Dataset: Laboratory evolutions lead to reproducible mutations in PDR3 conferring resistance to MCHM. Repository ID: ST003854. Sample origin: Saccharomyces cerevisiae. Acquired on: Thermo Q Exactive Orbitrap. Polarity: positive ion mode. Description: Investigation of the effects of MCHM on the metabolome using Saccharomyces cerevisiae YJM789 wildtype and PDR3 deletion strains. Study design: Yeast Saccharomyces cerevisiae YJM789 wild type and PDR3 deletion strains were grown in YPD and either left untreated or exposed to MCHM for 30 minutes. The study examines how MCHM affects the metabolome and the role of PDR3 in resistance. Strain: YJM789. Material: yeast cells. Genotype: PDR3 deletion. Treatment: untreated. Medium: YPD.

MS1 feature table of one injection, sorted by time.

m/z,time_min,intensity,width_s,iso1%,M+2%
178.562,3.58,9.8e4,6,-,-
275.186,3.58,7.7e4,9,-,-
548.752,3.59,2.9e5,8,54,-
160.181,3.59,1.9e5,11,-,-
549.003,3.61,2.9e5,8,-,-
284.472,3.61,2.2e5,6,-,-
652.973,3.61,2.2e5,10,101,-
172.997,3.61,1.4e5,30,-,-
243.159,3.61,1.2e5,35,-,-
247.943,3.61,1.0e5,24,-,-
146.165,3.62,1.2e6,9,-,-
94.547,3.62,5.5e5,12,-,-
129.139,3.62,2.2e5,7,-,-
248.186,3.62,1.2e5,27,-,-
178.071,3.62,1.1e5,13,-,-
146.519,3.62,1.0e5,18,-,-
91.007,3.62,8.6e4,12,-,-
73.587,3.63,6.2e5,8,-,-
330.562,3.63,1.7e5,16,-,-
171.077,3.63,9.6e4,10,-,-
217.004,3.63,9.1e4,22,-,-
369.927,3.65,8.4e5,6,36,-
370.177,3.65,6.1e5,6,-,-
492.900,3.65,3.8e5,6,64,-
94.100,3.65,2.2e5,6,-,-
279.954,3.65,1.6e5,35,-,-
412.950,3.65,1.5e5,17,-,-
155.082,3.65,1.3e5,36,-,-
61.035,3.65,9.1e4,6,-,-
652.639,3.66,2.3e5,12,-,-
414.215,3.66,1.8e5,6,-,-
200.033,3.66,1.1e5,26,-,-
94.546,3.67,5.0e5,18,-,-
374.677,3.67,2.6e5,6,-,-
285.149,3.67,1.9e5,8,-,-
413.965,3.67,1.7e5,10,-,-
285.648,3.67,1.5e5,5,-,-
121.072,3.67,9.1e4,26,-,-
373.925,3.69,2.2e6,8,39,-
374.176,3.69,1.7e6,6,-,-
